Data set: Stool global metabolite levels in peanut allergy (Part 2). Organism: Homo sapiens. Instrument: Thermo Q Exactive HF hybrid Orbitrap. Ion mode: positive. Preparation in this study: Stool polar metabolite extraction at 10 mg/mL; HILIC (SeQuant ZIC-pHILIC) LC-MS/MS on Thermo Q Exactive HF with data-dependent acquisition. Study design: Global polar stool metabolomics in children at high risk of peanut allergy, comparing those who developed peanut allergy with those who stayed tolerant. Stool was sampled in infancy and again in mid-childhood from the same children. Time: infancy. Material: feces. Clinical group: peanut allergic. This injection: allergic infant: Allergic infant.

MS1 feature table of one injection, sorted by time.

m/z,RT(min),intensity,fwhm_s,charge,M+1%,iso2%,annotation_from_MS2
135.1020,10.58,7.5e5,38,1,6,-,
252.1081,10.60,1.4e6,14,1,4,-,C9H18NO7+
118.0867,10.60,1.4e6,21,-,-,-,
114.0918,10.60,1.3e6,29,-,-,-,
132.1023,10.63,8.3e5,36,1,4,-,
205.1185,10.65,5.1e6,13,1,3,-,
189.0373,10.65,2.4e6,12,1,3,-,
191.1029,10.68,1.5e6,10,1,5,-,
240.0868,10.68,8.6e5,13,1,8,-,
129.0662,10.70,2.1e6,11,1,2,-,
162.0764,10.70,1.9e6,13,1,3,-,
202.1079,10.70,7.1e5,14,1,6,-,
146.0814,10.72,2.3e7,16,1,5,-,
222.0975,10.72,3.5e6,14,1,3,-,
162.1126,10.74,4.7e6,14,1,3,-,
208.0819,10.74,8.5e5,11,1,5,-,
286.1398,10.81,1.2e7,15,1,4,1,C12H20N3O5+
250.1286,10.81,9.4e6,14,1,3,1,C10H20NO6+
236.1129,10.83,1.8e7,18,1,3,-,
198.0976,10.86,9.2e5,25,-,-,-,
102.0555,10.88,1.3e7,13,1,2,-,
74.0608,10.88,3.9e6,13,1,2,-,
120.0901,10.88,7.9e5,13,1,4,-,
204.0870,10.88,7.3e5,12,-,-,-,
120.0428,10.88,6.7e5,4,-,-,-,
120.0659,10.91,1.6e8,17,1,5,-,
125.0762,10.91,8.9e6,12,-,-,-,
234.0975,10.93,3.6e6,15,1,5,-,
120.0421,10.95,7.4e5,13,-,-,-,
156.0769,10.97,1.6e8,19,1,7,-,
110.0717,10.97,1.0e7,17,1,2,-,
157.0741,10.97,9.7e5,14,1,3,-,
132.0657,10.99,4.8e7,14,1,3,-,
165.0881,10.99,2.3e7,16,-,-,-,
226.0712,10.99,1.4e6,10,1,7,-,C10H12NO5+
178.0590,10.99,1.0e6,16,1,7,-,
196.0816,10.99,7.0e5,14,-,-,-,
86.0607,10.99,6.9e5,12,-,-,-,
146.1178,11.01,2.4e6,6,-,-,-,
156.0420,11.01,6.9e5,18,2,19,-,
192.0868,11.01,6.8e5,14,1,5,-,
258.1102,11.04,5.2e7,17,1,4,-,
90.0710,11.09,7.2e5,4,-,-,-,
264.1185,11.11,6.1e7,18,1,6,-,C9H18N3O6+
132.0769,11.11,1.8e6,11,1,4,-,
90.0402,11.11,8.9e5,4,-,-,-,
90.0556,11.18,1.8e8,18,1,0,-,
131.0820,11.18,9.0e5,12,-,-,-,
91.0588,11.20,7.5e6,16,1,1,-,
90.0709,11.20,1.0e6,7,1,5,-,
175.1444,11.20,7.4e5,15,1,11,-,
129.0661,11.23,2.4e7,15,1,2,-,
264.1093,11.23,2.1e7,17,1,4,-,
278.1234,11.23,1.3e7,15,1,3,1,C11H20NO7+
94.0626,11.23,4.0e6,15,-,-,-,
90.0402,11.23,1.0e6,7,-,-,-,
83.0610,11.25,1.0e6,97,1,2,-,
134.0814,11.27,3.7e6,15,1,2,-,
235.0791,11.29,4.3e6,14,1,3,-,
217.1298,11.32,3.5e6,11,1,3,-,
116.0710,11.32,2.7e6,6,-,-,-,
146.1178,11.32,1.1e6,4,-,-,-,
213.0976,11.32,8.0e5,20,1,9,-,
279.1186,11.34,4.1e6,8,1,4,1,
150.0765,11.34,6.9e5,17,-,-,-,
190.0711,11.39,1.1e8,15,1,8,-,
130.0501,11.39,1.9e7,15,1,2,-,
212.0532,11.39,1.2e7,13,1,2,-,
172.0606,11.39,6.2e6,13,1,3,-,C7H10NO4+
126.0222,11.43,4.6e6,12,1,1,1,
244.2022,11.43,1.3e6,22,-,-,-,C12H26N3O2+
206.1025,11.47,4.3e6,13,1,3,-,
89.1080,11.47,8.5e5,37,-,-,-,
235.1806,11.49,8.7e6,101,-,-,-,
147.0766,11.49,7.5e6,15,1,2,-,
146.0926,11.49,2.5e6,12,1,2,-,
164.0921,11.49,6.8e5,30,-,-,-,
189.1236,11.51,3.3e7,15,1,6,-,
148.0969,11.56,1.2e6,12,-,-,-,
225.1234,11.59,9.1e6,12,1,3,-,
203.0527,11.59,7.0e6,14,1,3,-,
198.0974,11.59,4.4e6,12,1,2,-,
114.0918,11.59,8.0e5,29,-,-,-,
132.1023,11.59,7.9e5,23,-,-,-,
144.1023,11.59,7.6e5,15,1,6,-,
190.1189,11.61,9.6e5,12,1,5,5,
202.0712,11.61,9.5e5,7,1,9,-,
175.0715,11.63,1.6e7,10,1,3,1,
154.0744,11.66,2.1e6,12,-,-,-,
175.1077,11.68,2.0e7,13,1,3,-,
84.0450,11.68,3.2e6,13,1,2,-,
102.0555,11.68,1.9e6,12,1,2,89,
113.0003,11.68,7.0e5,13,-,-,-,
148.0604,11.71,1.1e8,13,1,5,-,
265.1214,11.71,2.2e6,13,-,-,-,
264.1188,11.75,7.5e7,14,1,4,-,
128.0707,11.75,8.4e5,13,-,-,-,
104.0527,11.80,2.5e6,6,-,-,-,
104.0900,11.83,4.6e6,11,1,6,-,
104.0836,11.83,6.7e5,6,-,-,-,
104.0513,11.86,2.9e6,5,-,-,-,
118.0626,11.86,2.2e6,6,-,-,-,
68.0502,11.86,1.1e6,19,-,-,-,
156.0772,11.86,7.0e5,9,-,-,-,
87.0446,11.88,1.0e8,20,1,3,-,
86.0607,11.88,9.0e7,20,1,3,-,
434.1868,11.88,1.2e6,24,1,24,9,
104.0710,11.91,8.0e8,21,1,5,-,
69.0342,11.91,6.2e6,20,-,-,-,
105.0681,11.91,1.5e6,19,-,-,-,
103.8189,11.91,8.2e5,19,-,-,-,
117.7819,11.91,7.9e5,18,-,-,-,
104.0517,11.93,4.2e6,8,1,6,-,
104.0907,11.93,2.6e6,18,-,-,-,
128.0710,11.93,1.2e6,16,-,-,-,
118.0865,11.96,7.9e8,19,1,6,-,C5H12NO2+
101.0602,11.96,7.2e7,20,1,3,-,
100.0762,11.96,5.3e7,20,1,3,-,
511.1615,11.96,1.4e6,38,-,-,-,
118.1093,12.01,3.8e6,8,-,-,-,
119.0837,12.01,1.7e6,19,-,-,-,
118.0651,12.01,1.2e6,7,-,-,-,
104.0535,12.01,1.0e6,8,-,-,-,
230.1223,12.04,7.2e5,17,-,-,-,
118.0637,12.07,2.1e6,22,-,-,-,
134.0453,12.07,7.6e5,13,-,-,-,
266.1237,12.09,2.7e6,19,1,8,-,C10H20NO7+
118.1100,12.09,2.3e6,14,-,-,-,
230.1864,12.11,2.7e8,20,1,12,-,
76.0400,12.11,1.0e7,14,-,-,-,
104.0513,12.11,1.1e6,8,-,-,-,
150.0765,12.11,9.6e5,12,-,-,-,
216.0639,12.11,6.8e5,14,-,-,-,
255.1348,12.11,6.7e5,12,-,-,-,
230.1243,12.14,9.0e5,15,1,14,-,
230.2502,12.14,8.3e5,18,1,16,-,
106.0503,12.17,8.2e6,14,1,2,-,C3H7NO3 [M+H]+
280.1396,12.17,1.7e6,15,1,10,-,C11H22NO7+
118.0620,12.19,4.3e6,12,1,1,-,
104.0522,12.19,9.7e5,7,-,-,-,
280.1379,12.21,1.3e6,20,1,13,-,C11H22NO7+
192.0869,12.21,8.5e5,15,-,-,-,
164.0921,12.24,9.7e5,16,-,-,-,C6H14NO4+
252.1085,12.24,8.5e5,15,1,10,-,
134.0814,12.26,6.1e6,13,-,-,-,
219.0980,12.26,1.1e6,13,-,-,-,
506.2103,12.26,9.1e5,16,1,23,7,
252.1065,12.26,7.6e5,11,1,11,-,
104.0518,12.26,7.4e5,6,-,-,-,
506.2060,12.29,9.3e5,19,-,-,-,
176.1031,12.32,3.5e7,14,1,4,-,
511.1655,12.32,1.4e6,23,-,-,-,
159.0766,12.34,4.4e6,12,1,2,-,
294.1188,12.34,3.1e6,14,1,6,2,
294.1180,12.37,3.1e6,13,1,6,2,
120.0659,12.37,2.0e6,25,1,3,-,
131.0342,12.39,1.2e6,13,-,-,-,
160.0969,12.41,1.0e7,14,1,3,-,
171.0266,12.41,3.0e6,11,1,2,-,
166.0714,12.41,1.2e6,14,1,3,-,
246.1563,12.49,2.1e6,15,1,4,-,C9H20N5O3+
102.1283,12.49,7.7e5,21,-,-,-,
245.0770,12.51,8.9e5,10,1,4,-,
132.1022,12.51,7.7e5,156,-,-,-,
280.1028,12.57,8.8e6,13,1,3,1,
148.0719,12.57,2.1e6,14,1,3,-,
168.0293,12.59,2.9e7,20,1,7,-,2;6-Pyridinedicarboxylic acid; C7H5NO4 [M+H]+
218.1502,12.61,2.7e6,13,1,3,-,
315.1553,12.64,1.4e6,10,1,8,-,C14H23N2O6+
185.0561,12.64,7.7e5,15,-,-,-,
190.0115,12.64,7.1e5,16,1,7,-,
134.0814,12.66,1.5e7,14,1,3,-,
116.0710,12.66,2.3e6,18,1,2,-,
98.0606,12.66,7.1e5,13,-,-,-,
207.1495,12.72,2.5e6,24,1,4,-,C12H19N2O+
162.0763,12.74,1.7e6,27,1,3,-,
88.0764,12.74,8.2e5,26,-,-,-,
172.0719,12.76,7.1e5,13,1,4,-,
92.0712,12.78,3.6e6,23,1,1,-,
180.0869,12.87,2.4e6,19,1,2,-,
190.1189,12.93,9.8e5,12,1,2,-,
170.1654,12.96,1.1e6,40,-,-,-,
224.1131,12.96,7.4e5,19,-,-,-,
230.1865,13.08,3.6e6,5,-,-,-,
101.0603,13.08,2.0e6,5,1,1,-,
119.0900,13.08,8.9e5,5,-,-,-,
105.0744,13.08,8.9e5,5,-,-,-,
232.1408,13.23,1.4e6,15,1,3,-,
212.0775,13.32,1.2e6,36,1,2,-,
156.0770,13.43,2.3e6,84,1,3,-,
89.1080,13.43,9.0e5,135,1,2,-,
219.1341,13.45,2.3e6,12,1,2,-,
217.0321,13.45,2.2e6,32,-,-,-,
244.0794,13.45,1.0e6,9,-,-,-,
203.0527,13.48,6.0e6,19,1,2,-,
198.0975,13.48,1.2e6,14,1,2,-,
247.1402,13.52,5.7e6,15,1,2,-,
204.0506,13.52,7.1e5,14,1,3,-,
118.0866,13.56,1.7e7,5,1,4,-,
87.0447,13.56,2.3e6,5,-,-,-,
86.0608,13.56,2.0e6,5,-,-,-,
101.0603,13.56,1.8e6,5,-,-,-,
244.0798,13.61,8.8e5,8,1,4,-,
83.0610,13.61,7.7e5,187,-,-,-,
142.0977,13.66,2.6e6,27,-,-,-,
105.0704,13.78,9.8e5,39,1,5,-,
246.1813,13.84,3.7e7,28,1,12,-,
159.1493,13.84,3.7e7,24,1,9,-,
122.0967,13.86,3.0e6,43,-,-,-,
161.1285,14.06,1.4e6,39,1,4,20,C7H17N2O2+
236.1839,14.06,1.0e6,108,-,-,-,
144.9824,14.08,9.4e5,135,1,2,-,
337.1716,14.12,4.3e6,16,1,4,-,C12H25N4O7+
128.9537,14.12,8.2e5,52,-,-,-,
234.0772,14.56,1.3e6,47,1,3,2,
222.0607,14.71,2.1e6,12,-,-,-,
90.0919,14.82,1.0e6,30,1,3,-,
145.1018,14.98,8.0e5,20,1,8,-,
145.1335,15.02,1.7e8,28,1,9,-,
128.1071,15.02,4.9e6,26,-,-,-,
86.0970,15.02,2.4e6,25,1,2,-,
146.1308,15.06,9.4e5,24,1,11,-,
145.1643,15.06,6.7e5,5,1,8,-,
236.1832,15.13,6.7e5,60,-,-,-,
76.0763,15.21,2.4e7,36,1,3,-,
370.0968,15.30,9.3e5,18,-,-,-,C12H20NO12+
89.0715,15.32,1.2e6,23,-,-,-,
188.1155,15.34,1.3e6,12,-,-,-,
117.1025,15.49,3.0e6,21,1,2,-,
100.0761,15.49,1.9e6,28,1,3,-,
92.0711,15.58,8.5e6,33,-,-,-,
131.0908,15.68,7.8e5,7,1,8,-,
104.1074,15.70,9.0e7,25,1,6,-,
131.1445,15.70,8.1e5,5,-,-,-,
131.1179,15.74,1.6e8,26,1,7,-,
114.0916,15.74,2.1e7,26,1,4,-,
132.1152,15.74,8.1e5,25,1,8,-,
72.0815,15.76,9.2e5,40,-,-,-,
131.1450,15.80,7.3e5,14,1,7,-,
74.0971,15.82,1.2e7,26,1,3,-,
131.1455,15.82,7.2e5,9,1,7,-,
249.1442,15.88,2.3e6,21,1,5,-,C10H21N2O5+
90.0919,16.03,9.2e5,38,-,-,-,
104.0711,16.05,1.8e6,175,-,-,-,C4H10NO2+
234.0773,16.12,1.1e6,35,-,-,-,
175.1441,16.18,6.4e6,21,1,5,-,
265.1118,16.36,2.4e6,36,1,3,1,Thiamine; C12H17N4OS [M]+
122.0815,16.40,7.8e5,31,-,-,-,
203.1505,16.44,8.3e6,25,-,-,-,
144.9824,16.53,9.4e5,686,-,-,-,
187.1555,16.69,2.3e6,30,1,3,-,
205.1549,16.69,1.9e6,19,1,3,-,
138.0915,16.95,2.3e7,51,1,9,-,C8H12NO+
121.0651,16.95,2.0e7,51,1,9,-,
298.1874,16.95,1.1e6,15,1,5,-,
151.6257,17.10,1.1e6,19,-,-,-,
189.1599,17.26,4.2e7,23,1,10,-,
239.1390,17.35,1.5e6,17,1,4,-,C12H19N2O3+
155.0793,17.54,8.1e5,20,1,2,-,
133.0974,17.56,2.3e7,27,1,5,-,
116.0710,17.56,6.8e6,27,1,3,-,
115.0870,17.56,1.7e6,26,1,2,-,
103.0871,17.69,1.1e6,25,1,2,-,
191.1392,17.69,6.7e5,15,1,4,-,
86.0607,17.71,7.8e5,30,-,-,-,
87.0923,17.89,1.8e6,33,1,2,-,
173.1399,18.02,6.5e6,33,1,5,-,
246.1813,18.02,4.1e6,26,1,3,-,
161.1286,18.26,3.0e6,27,1,4,-,
319.1613,18.26,2.1e6,27,1,4,-,
144.1133,18.67,3.0e6,31,1,3,-,
128.9538,18.71,2.2e6,197,-,-,-,
112.0874,18.84,2.5e6,45,-,-,-,
72.0816,18.87,3.5e6,34,1,4,-,
86.0971,18.93,1.3e6,42,1,3,-,
255.0975,18.99,2.8e6,27,-,-,-,C11H15N2O5 [M]+
123.0556,19.04,7.9e5,24,1,2,-,
130.0865,19.28,1.2e7,26,1,4,-,
191.1028,19.28,1.5e6,22,1,4,-,
147.1129,19.30,8.1e7,26,1,7,-,
169.0949,19.30,4.9e6,27,-,-,-,
155.1271,19.30,3.1e6,23,-,-,-,
191.0770,19.30,1.1e6,32,1,3,-,
132.1133,19.38,1.3e7,28,1,3,-,
84.0815,19.38,3.4e6,33,1,3,-,
115.0870,19.38,2.1e6,27,1,2,-,
130.0976,19.76,3.1e6,28,1,2,-,
137.0711,20.04,1.3e6,23,1,3,-,
100.1126,20.15,7.4e6,63,1,5,-,C6H14N+
175.1191,20.36,4.2e7,34,1,7,-,
185.1273,20.38,1.6e7,32,-,-,-,
161.1075,22.18,1.1e6,123,-,-,-,C10H13N2+
144.0810,22.26,1.3e6,125,-,-,-,
145.1701,23.13,1.8e6,475,-,-,-,
188.1759,23.48,3.4e6,369,-,-,-,
139.0180,24.10,1.9e6,708,-,-,-,
128.9538,26.28,5.8e6,120,1,0,-,
168.9462,26.28,1.5e6,123,-,-,-,
116.0822,26.40,6.7e5,38,1,2,-,
84.9119,27.25,1.5e6,27,-,-,-,
144.9276,27.25,1.4e6,16,-,-,-,
78.9564,27.65,1.6e6,53,-,-,-,
94.9302,27.69,2.7e7,28,-,-,-,
176.8754,27.69,2.4e7,22,1,1,23,
160.9015,27.69,5.7e6,38,-,-,-,
96.9283,27.69,4.5e6,27,-,-,-,
138.9195,27.71,2.9e6,27,-,-,-,
250.0510,27.71,2.5e6,44,-,-,-,
79.9904,27.71,1.9e6,27,1,1,7,
338.8318,27.71,1.2e6,16,1,2,15,
276.8316,27.71,1.0e6,16,1,2,13,
232.8421,27.71,7.7e5,18,-,-,-,
144.9277,28.31,1.2e6,32,-,-,-,
